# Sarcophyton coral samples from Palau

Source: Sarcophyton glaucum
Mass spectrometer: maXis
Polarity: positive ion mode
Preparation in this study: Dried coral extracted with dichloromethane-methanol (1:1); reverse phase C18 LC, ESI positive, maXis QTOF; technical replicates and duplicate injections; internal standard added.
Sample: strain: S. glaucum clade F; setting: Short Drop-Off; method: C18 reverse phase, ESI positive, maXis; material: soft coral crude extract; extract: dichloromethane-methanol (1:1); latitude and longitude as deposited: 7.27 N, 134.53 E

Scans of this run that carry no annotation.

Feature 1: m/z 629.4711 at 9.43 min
323.188 (6), 325.202 (17), 326.205 (4), 327.219 (11), 328.220 (3), 339.182 (2), 341.198 (7), 342.202 (3), 343.215 (7), 371.210 (3), 373.227 (17), 374.231 (3), 626.429 (14), 626.524 (6), 627.441 (100), 629.464 (55)

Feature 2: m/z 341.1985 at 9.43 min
91.018 (3), 121.034 (3), 130.051 (3), 133.074 (3), 149.073 (3), 151.089 (3), 166.976 (3), 175.090 (4), 207.100 (3), 209.057 (3), 240.182 (2), 285.170 (2), 339.182 (14), 341.199 (100)

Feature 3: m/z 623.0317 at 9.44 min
207.157 (4), 269.926 (4), 289.931 (4), 290.915 (4), 323.187 (11), 325.203 (6), 327.220 (4), 331.945 (7), 339.182 (11), 341.198 (15), 351.950 (5), 353.947 (5), 369.195 (4), 371.210 (6), 393.962 (17), 413.969 (12), 415.964 (10), 455.983 (16), 457.976 (6), 475.990 (15), 477.986 (36), 478.987 (4), 540.004 (84), 541.005 (11), 558.017 (32), 559.018 (4), 621.417 (7), 623.032 (100)

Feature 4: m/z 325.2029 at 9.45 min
115.934 (3), 119.058 (3), 122.076 (3), 123.014 (3), 159.091 (4), 163.085 (3), 165.020 (3), 186.200 (3), 199.128 (3), 217.866 (3), 231.129 (3), 233.882 (7), 235.111 (5), 236.120 (3), 238.863 (5), 279.075 (3), 282.300 (10), 323.136 (11), 323.184 (20), 325.203 (100)

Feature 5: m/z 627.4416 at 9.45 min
95.052 (2), 147.095 (2), 207.156 (2), 262.237 (1), 323.187 (11), 324.190 (2), 325.202 (18), 326.207 (4), 327.218 (7), 339.184 (5), 341.199 (12), 342.199 (3), 343.215 (6), 344.217 (2), 355.181 (3), 369.197 (2), 371.211 (11), 372.212 (2), 373.191 (2), 373.228 (10), 374.231 (2), 375.241 (2), 624.035 (5), 624.419 (4), 624.521 (13), 625.424 (40), 625.524 (7), 627.442 (100)

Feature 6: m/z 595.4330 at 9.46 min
95.053 (1), 105.039 (1), 123.088 (1), 159.091 (1), 163.086 (1), 189.142 (1), 303.220 (1), 304.223 (1), 309.170 (1), 319.218 (1), 323.185 (1), 325.201 (1), 337.168 (7), 338.172 (2), 339.183 (32), 340.186 (8), 341.199 (14), 342.200 (2), 343.215 (7), 344.214 (1), 579.443 (1), 592.442 (2), 592.675 (3), 593.418 (29), 593.491 (3), 593.562 (1), 593.680 (2), 595.433 (100)

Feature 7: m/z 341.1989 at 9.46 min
76.971 (3), 83.048 (3), 95.057 (4), 107.055 (5), 109.073 (4), 121.073 (4), 131.057 (3), 135.053 (4), 145.077 (6), 147.053 (3), 157.075 (3), 159.092 (4), 182.087 (3), 183.041 (5), 197.106 (3), 209.059 (4), 221.057 (3), 285.211 (3), 297.329 (6), 339.183 (23), 341.200 (100)

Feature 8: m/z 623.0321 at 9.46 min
161.108 (4), 289.928 (5), 291.927 (4), 323.188 (11), 325.203 (7), 331.943 (7), 339.184 (8), 341.200 (14), 351.951 (5), 353.946 (5), 355.180 (7), 371.211 (10), 373.957 (4), 393.963 (16), 413.969 (8), 415.967 (10), 455.982 (15), 475.990 (15), 477.985 (25), 540.004 (79), 541.007 (9), 558.015 (21), 559.012 (4), 620.446 (4), 621.401 (4), 621.448 (7), 623.032 (100)

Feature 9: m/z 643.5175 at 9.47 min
133.073 (4), 245.209 (4), 256.249 (4), 262.238 (66), 263.241 (13), 264.253 (6), 280.250 (27), 281.254 (5), 325.203 (4), 334.299 (4), 339.184 (6), 341.200 (12), 343.216 (5), 355.215 (13), 356.218 (4), 385.192 (5), 500.480 (99), 501.483 (33), 502.491 (12), 518.491 (100), 519.495 (40), 520.504 (13), 583.433 (15), 584.436 (5), 625.508 (5), 640.452 (13), 640.946 (9), 641.436 (19)

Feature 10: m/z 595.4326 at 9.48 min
105.038 (1), 119.059 (2), 121.072 (1), 131.057 (1), 147.091 (1), 159.093 (1), 175.127 (2), 183.093 (1), 187.127 (2), 211.129 (1), 303.221 (2), 304.221 (1), 317.239 (2), 318.241 (4), 325.200 (1), 337.168 (20), 338.168 (3), 339.183 (21), 340.187 (5), 341.198 (18), 342.201 (3), 343.216 (9), 592.416 (1), 592.676 (3), 593.417 (27), 593.477 (3), 593.680 (2), 595.433 (100)

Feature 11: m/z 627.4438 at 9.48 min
165.141 (2), 207.154 (3), 317.234 (4), 321.173 (2), 323.187 (10), 324.192 (2), 325.202 (17), 326.207 (3), 327.218 (6), 339.182 (5), 341.199 (12), 342.201 (2), 343.215 (7), 353.199 (4), 355.181 (4), 369.192 (3), 369.232 (3), 371.213 (11), 372.214 (3), 373.224 (6), 374.229 (2), 375.243 (14), 624.033 (5), 624.419 (4), 624.521 (12), 625.428 (41), 625.524 (6), 627.443 (100)

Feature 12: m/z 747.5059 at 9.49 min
95.054 (1), 124.972 (2), 147.093 (1), 161.107 (2), 168.079 (2), 184.052 (54), 185.055 (10), 186.059 (3), 201.144 (1), 311.253 (2), 355.184 (3), 384.363 (1), 392.285 (1), 415.281 (1), 428.368 (2), 447.279 (2), 493.271 (8), 494.281 (2), 495.288 (14), 496.296 (6), 579.436 (1), 687.488 (2), 744.459 (3), 744.535 (4), 744.573 (4), 745.420 (1), 745.514 (4), 747.504 (100)

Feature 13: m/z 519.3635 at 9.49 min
119.057 (2), 161.108 (2), 237.130 (7), 394.325 (3), 407.237 (14), 408.240 (3), 500.484 (3), 516.416 (2), 517.383 (100), 519.365 (46)

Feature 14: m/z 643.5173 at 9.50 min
133.074 (5), 245.213 (5), 256.250 (5), 262.238 (64), 263.242 (13), 264.254 (5), 280.250 (26), 281.254 (4), 325.203 (7), 339.183 (6), 341.200 (11), 343.213 (4), 353.198 (6), 355.215 (62), 356.217 (13), 385.191 (5), 500.479 (97), 501.483 (42), 502.488 (9), 518.491 (100), 519.494 (38), 520.502 (18), 583.432 (58), 584.437 (26), 585.440 (8), 625.509 (5), 640.453 (10), 641.432 (20)

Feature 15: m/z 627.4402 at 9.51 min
107.056 (1), 151.050 (3), 159.093 (1), 207.156 (2), 323.188 (10), 324.189 (2), 325.202 (12), 326.203 (3), 327.221 (4), 339.182 (3), 341.198 (9), 342.205 (2), 343.214 (5), 353.199 (15), 354.203 (4), 355.180 (2), 356.183 (2), 357.194 (2), 369.195 (3), 371.211 (6), 373.224 (5), 375.242 (3), 624.037 (5), 624.413 (2), 624.518 (8), 625.429 (24), 625.525 (4), 627.440 (100)

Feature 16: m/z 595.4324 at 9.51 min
105.039 (1), 109.072 (1), 121.072 (2), 131.058 (1), 145.074 (1), 147.090 (1), 157.079 (2), 193.065 (5), 211.079 (2), 295.190 (2), 317.196 (2), 319.216 (2), 323.188 (2), 325.201 (2), 337.168 (69), 338.171 (13), 339.183 (36), 340.187 (8), 341.200 (30), 342.204 (6), 343.214 (12), 579.438 (2), 592.428 (2), 592.679 (4), 593.416 (51), 593.491 (5), 593.677 (2), 595.433 (100)

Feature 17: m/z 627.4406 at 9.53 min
107.055 (2), 147.091 (2), 151.051 (2), 159.094 (2), 183.097 (2), 321.169 (2), 323.187 (7), 324.191 (2), 325.202 (10), 326.207 (2), 327.219 (3), 339.181 (3), 341.200 (8), 343.215 (3), 353.199 (26), 354.204 (4), 357.196 (3), 359.209 (2), 369.194 (3), 371.213 (7), 372.213 (2), 373.227 (5), 624.032 (3), 624.423 (3), 624.521 (7), 625.429 (26), 625.524 (3), 627.441 (100)

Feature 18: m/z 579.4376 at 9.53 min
95.055 (1), 105.040 (1), 107.056 (1), 109.072 (1), 119.057 (1), 121.073 (1), 131.059 (1), 145.077 (1), 147.093 (1), 157.077 (1), 161.071 (1), 293.199 (2), 323.186 (4), 324.188 (1), 325.168 (1), 325.203 (1), 327.185 (3), 327.219 (1), 339.184 (1), 341.191 (1), 562.424 (1), 576.411 (2), 576.463 (1), 577.422 (25), 579.437 (100)

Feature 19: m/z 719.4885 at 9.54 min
184.052 (29), 283.194 (2), 289.203 (4), 315.220 (5), 327.219 (3), 355.216 (100), 356.219 (24), 357.223 (4), 579.436 (2), 659.466 (91), 660.470 (44), 661.473 (10), 716.544 (3), 719.488 (53)

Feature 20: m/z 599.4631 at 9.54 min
339.182 (4), 340.186 (5), 341.198 (30), 342.202 (6), 343.215 (17), 344.218 (5), 344.248 (3), 345.227 (2), 581.456 (2), 596.436 (24), 597.448 (100), 599.463 (100)

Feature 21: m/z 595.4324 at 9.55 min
337.167 (100), 338.170 (20), 339.182 (19), 340.187 (3), 341.199 (18), 342.200 (4), 343.215 (5), 592.674 (2), 593.416 (58), 593.488 (3), 595.432 (64)

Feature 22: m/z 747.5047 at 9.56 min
96.996 (1), 184.052 (8), 185.054 (1), 203.033 (1), 239.222 (1), 307.216 (1), 313.263 (2), 314.266 (1), 359.248 (1), 389.188 (1), 475.325 (1), 491.257 (8), 492.263 (3), 493.271 (1), 497.306 (17), 498.308 (5), 499.311 (1), 579.436 (1), 744.523 (1), 744.563 (1), 745.513 (1), 747.505 (100)

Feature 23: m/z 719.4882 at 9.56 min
151.050 (8), 168.079 (5), 184.052 (68), 185.055 (4), 249.171 (2), 283.189 (3), 289.201 (3), 304.179 (4), 315.220 (5), 327.221 (2), 349.194 (2), 352.308 (2), 355.216 (100), 356.219 (23), 357.223 (4), 416.274 (15), 417.273 (3), 434.285 (5), 659.466 (92), 660.470 (43), 661.472 (9), 672.531 (2), 716.551 (8), 717.531 (8), 719.489 (49)

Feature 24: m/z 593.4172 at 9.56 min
337.167 (100), 338.171 (22), 339.183 (16), 340.185 (2), 341.198 (8), 591.402 (4), 591.435 (4), 593.417 (62)

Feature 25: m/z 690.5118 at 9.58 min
152.043 (1), 275.184 (2), 358.301 (1), 371.210 (1), 374.295 (18), 375.298 (5), 376.309 (2), 385.226 (1), 438.296 (36), 439.300 (11), 440.298 (3), 469.390 (1), 555.474 (1), 556.433 (1), 610.517 (1), 626.512 (28), 627.457 (1), 627.516 (14), 628.521 (3), 629.459 (1), 675.490 (1), 687.472 (4), 688.476 (3), 690.512 (100)

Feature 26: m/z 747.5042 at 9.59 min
109.070 (2), 135.089 (2), 184.052 (38), 185.055 (4), 186.056 (1), 201.144 (1), 313.262 (3), 325.208 (1), 359.247 (2), 361.263 (1), 371.174 (2), 383.361 (2), 389.183 (2), 392.284 (2), 491.259 (8), 492.260 (3), 497.305 (15), 498.308 (3), 579.434 (3), 687.484 (1), 690.513 (3), 744.516 (4), 744.573 (3), 744.635 (2), 745.410 (1), 745.504 (3), 745.565 (2), 747.505 (100)

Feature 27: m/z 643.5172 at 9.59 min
256.247 (5), 262.239 (74), 263.241 (12), 264.253 (13), 280.250 (24), 281.253 (4), 303.142 (8), 325.202 (8), 334.302 (5), 339.183 (8), 341.199 (19), 355.180 (5), 356.187 (5), 357.231 (12), 385.193 (5), 500.479 (100), 501.484 (41), 502.492 (18), 503.497 (5), 518.490 (96), 519.493 (40), 520.504 (20), 581.451 (6), 585.447 (18), 625.508 (5), 640.463 (16), 641.431 (18), 641.472 (28)

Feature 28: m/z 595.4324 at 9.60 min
135.090 (1), 145.074 (1), 159.057 (1), 159.093 (1), 161.107 (1), 237.093 (1), 273.133 (2), 310.302 (1), 323.187 (4), 324.193 (1), 325.200 (1), 337.167 (14), 338.171 (3), 339.183 (33), 340.188 (8), 341.199 (25), 342.201 (4), 343.214 (7), 577.423 (1), 579.439 (1), 592.432 (2), 592.676 (3), 593.416 (36), 593.683 (2), 595.432 (100)

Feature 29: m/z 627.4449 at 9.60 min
159.094 (3), 321.171 (2), 323.187 (19), 324.191 (4), 325.202 (19), 326.207 (4), 327.217 (6), 339.183 (4), 341.199 (12), 342.204 (2), 343.213 (10), 355.180 (4), 357.197 (3), 359.212 (2), 369.195 (14), 370.197 (3), 371.210 (23), 372.215 (5), 373.225 (13), 374.233 (3), 565.420 (2), 569.454 (23), 570.459 (5), 624.032 (8), 624.469 (4), 624.519 (8), 625.435 (52), 627.446 (100)

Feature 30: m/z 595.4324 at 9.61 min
121.072 (1), 323.188 (6), 324.190 (2), 337.167 (13), 338.170 (3), 339.183 (67), 340.186 (17), 341.198 (23), 342.201 (3), 343.213 (7), 592.430 (3), 592.676 (2), 593.418 (32), 593.486 (5), 593.678 (2), 595.432 (100)

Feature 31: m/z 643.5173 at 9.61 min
193.099 (6), 262.238 (59), 263.241 (14), 264.253 (17), 280.250 (26), 303.145 (45), 304.148 (6), 325.203 (9), 327.221 (5), 339.183 (9), 341.198 (17), 343.216 (5), 356.185 (19), 357.194 (9), 373.226 (7), 385.226 (5), 500.479 (100), 501.482 (42), 502.494 (24), 503.495 (8), 518.491 (97), 519.494 (41), 520.503 (27), 521.509 (8), 581.454 (7), 625.508 (7), 640.463 (27), 641.470 (45)

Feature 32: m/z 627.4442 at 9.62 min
95.053 (2), 135.090 (2), 159.092 (2), 321.173 (2), 323.187 (19), 324.190 (6), 325.204 (18), 326.204 (4), 327.216 (4), 339.181 (4), 341.199 (10), 342.205 (3), 343.214 (5), 357.193 (2), 369.196 (10), 370.198 (2), 371.212 (13), 372.220 (4), 373.226 (11), 374.234 (2), 569.453 (20), 570.459 (8), 571.464 (2), 624.036 (5), 624.467 (5), 624.520 (7), 625.434 (44), 627.446 (100)

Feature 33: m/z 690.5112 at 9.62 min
151.051 (5), 325.262 (4), 327.218 (6), 341.197 (4), 357.237 (5), 371.211 (6), 373.225 (3), 374.297 (15), 375.295 (6), 383.213 (4), 385.229 (15), 386.228 (4), 388.248 (3), 414.292 (4), 436.235 (3), 438.297 (36), 439.297 (8), 440.300 (4), 626.513 (23), 627.448 (6), 627.517 (11), 628.484 (5), 629.458 (6), 630.481 (4), 630.536 (5), 687.490 (37), 688.476 (29), 690.509 (100)

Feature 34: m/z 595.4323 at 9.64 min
323.186 (2), 337.168 (13), 338.170 (3), 339.183 (53), 340.187 (12), 341.198 (8), 342.201 (2), 343.214 (2), 592.673 (1), 593.417 (17), 595.432 (100)

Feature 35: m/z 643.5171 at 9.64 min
193.098 (8), 262.238 (65), 263.242 (11), 264.253 (20), 280.250 (34), 281.255 (9), 303.145 (100), 304.149 (12), 325.205 (12), 339.183 (7), 341.199 (19), 356.185 (38), 357.191 (12), 373.224 (8), 383.210 (10), 384.213 (10), 385.221 (7), 500.480 (93), 501.481 (45), 502.494 (30), 518.490 (97), 519.493 (37), 520.504 (36), 521.507 (10), 580.442 (7), 581.449 (9), 640.462 (51), 641.467 (54)

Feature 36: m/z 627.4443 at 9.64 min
84.994 (3), 283.193 (2), 321.171 (3), 323.186 (12), 324.191 (5), 325.203 (28), 326.207 (5), 327.217 (8), 339.183 (3), 341.198 (14), 342.203 (2), 343.215 (5), 357.194 (2), 369.196 (13), 370.197 (4), 371.213 (16), 372.215 (5), 373.227 (29), 374.229 (7), 567.435 (4), 568.445 (2), 569.452 (14), 570.454 (4), 624.032 (7), 624.457 (5), 624.524 (8), 625.434 (60), 627.446 (100)

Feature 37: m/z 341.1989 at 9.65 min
107.054 (5), 111.015 (3), 121.035 (3), 133.072 (3), 149.071 (3), 151.014 (3), 163.094 (3), 173.109 (4), 181.060 (3), 183.040 (4), 209.058 (7), 262.072 (3), 297.324 (3), 323.187 (3), 339.128 (4), 339.181 (10), 341.198 (100)

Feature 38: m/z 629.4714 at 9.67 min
317.200 (2), 323.187 (6), 325.203 (11), 326.208 (3), 327.217 (4), 339.181 (1), 341.199 (5), 343.213 (2), 371.211 (14), 372.212 (5), 373.226 (28), 374.229 (7), 375.235 (2), 567.437 (5), 568.444 (2), 569.454 (5), 570.453 (2), 626.439 (8), 626.531 (5), 627.451 (61), 629.473 (100)

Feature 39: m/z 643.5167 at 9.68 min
119.059 (5), 262.238 (53), 263.240 (16), 264.255 (32), 280.249 (38), 281.254 (9), 303.145 (6), 325.204 (14), 327.219 (6), 339.185 (15), 341.200 (25), 343.215 (7), 356.187 (9), 357.193 (9), 385.227 (6), 500.479 (100), 501.483 (45), 502.494 (51), 503.499 (16), 518.491 (98), 519.495 (35), 520.505 (55), 521.509 (17), 581.456 (16), 583.465 (7), 627.442 (5), 640.461 (23), 641.465 (60)

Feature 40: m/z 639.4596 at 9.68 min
84.994 (7), 119.057 (7), 121.072 (8), 262.239 (51), 280.250 (25), 323.183 (11), 325.203 (14), 339.185 (24), 340.186 (6), 341.198 (11), 355.180 (15), 356.185 (8), 381.194 (9), 383.212 (28), 385.225 (11), 500.479 (83), 501.483 (11), 518.492 (73), 519.493 (12), 577.424 (13), 578.426 (8), 579.437 (19), 581.454 (23), 582.455 (10), 636.524 (13), 637.445 (59), 637.516 (9), 639.458 (100)

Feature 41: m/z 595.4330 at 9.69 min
337.167 (9), 338.171 (2), 339.183 (39), 340.187 (9), 341.197 (3), 593.418 (9), 595.433 (100)

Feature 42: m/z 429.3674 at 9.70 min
135.089 (2), 137.069 (4), 149.071 (13), 150.073 (2), 163.088 (15), 164.092 (3), 165.067 (100), 166.072 (9), 173.109 (3), 175.089 (6), 177.070 (18), 177.105 (4), 178.074 (4), 189.107 (4), 191.086 (17), 192.089 (2), 201.108 (3), 203.087 (3), 205.102 (18), 206.108 (3), 219.120 (10), 233.137 (6), 247.154 (3), 261.171 (2), 275.187 (4), 303.226 (2), 317.238 (2), 429.365 (15)

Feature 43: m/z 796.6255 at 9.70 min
104.076 (4), 184.052 (100), 185.055 (6), 796.626 (9)

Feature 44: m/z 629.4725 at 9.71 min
151.050 (2), 161.107 (2), 323.187 (6), 324.191 (2), 325.204 (14), 326.208 (3), 327.217 (6), 339.181 (4), 340.187 (2), 341.199 (8), 342.200 (2), 343.214 (3), 371.212 (38), 372.215 (11), 373.226 (19), 374.230 (4), 375.239 (2), 567.436 (26), 568.440 (11), 569.449 (7), 570.457 (2), 626.443 (14), 626.530 (7), 627.452 (88), 629.468 (100)

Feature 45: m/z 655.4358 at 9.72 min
131.058 (7), 135.090 (8), 151.050 (12), 168.079 (10), 173.108 (7), 276.259 (10), 303.217 (7), 325.202 (8), 334.303 (7), 341.199 (9), 353.200 (100), 354.205 (23), 355.213 (22), 356.220 (7), 356.344 (14), 397.229 (10), 401.219 (13), 403.201 (7), 514.498 (15), 532.511 (17), 593.418 (7), 595.436 (13), 597.447 (38), 598.450 (11), 609.426 (8), 652.495 (9), 653.441 (59), 655.442 (79)

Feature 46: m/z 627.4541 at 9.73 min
151.050 (3), 197.076 (3), 311.190 (4), 323.188 (13), 324.190 (4), 325.203 (23), 326.207 (4), 327.218 (8), 329.203 (5), 339.184 (8), 340.188 (3), 341.198 (9), 343.215 (7), 369.198 (10), 370.200 (3), 371.211 (39), 372.213 (7), 373.225 (18), 374.231 (4), 567.438 (38), 568.440 (17), 569.450 (9), 570.452 (3), 624.034 (8), 624.464 (8), 624.515 (11), 625.438 (46), 627.452 (100)

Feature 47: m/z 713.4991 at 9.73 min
85.031 (1), 137.069 (1), 184.052 (4), 213.109 (1), 297.174 (1), 329.201 (1), 343.178 (1), 349.189 (1), 369.196 (15), 370.199 (3), 387.207 (2), 429.218 (8), 430.223 (2), 454.292 (1), 646.536 (1), 653.478 (5), 654.481 (2), 655.482 (1), 710.537 (3), 711.537 (3), 713.498 (100)

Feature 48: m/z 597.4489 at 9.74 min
338.171 (1), 339.184 (13), 340.186 (3), 341.200 (35), 342.203 (8), 343.213 (4), 594.419 (2), 595.433 (35), 597.449 (100)

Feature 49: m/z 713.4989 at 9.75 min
184.052 (3), 189.107 (1), 195.095 (1), 213.110 (1), 231.122 (1), 245.138 (1), 279.162 (1), 297.171 (1), 315.185 (1), 329.200 (1), 343.179 (1), 349.191 (1), 369.196 (17), 370.199 (4), 371.203 (1), 387.207 (3), 429.220 (9), 430.223 (2), 454.290 (1), 646.535 (1), 653.477 (5), 654.479 (2), 655.484 (1), 710.539 (2), 711.541 (4), 713.498 (100)

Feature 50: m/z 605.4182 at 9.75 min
105.039 (2), 107.054 (2), 145.076 (2), 147.092 (2), 159.093 (3), 169.079 (3), 171.093 (2), 173.111 (2), 183.095 (3), 185.111 (2), 197.113 (3), 201.108 (2), 211.129 (3), 253.180 (5), 271.192 (3), 281.177 (3), 299.188 (4), 323.185 (3), 353.200 (100), 354.203 (25), 355.207 (4), 602.476 (6), 603.448 (7), 603.491 (7), 605.418 (73)

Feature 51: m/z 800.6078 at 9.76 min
104.076 (14), 124.971 (2), 132.075 (7), 184.052 (95), 185.056 (12), 186.057 (3), 797.629 (8), 798.630 (3), 800.607 (100)
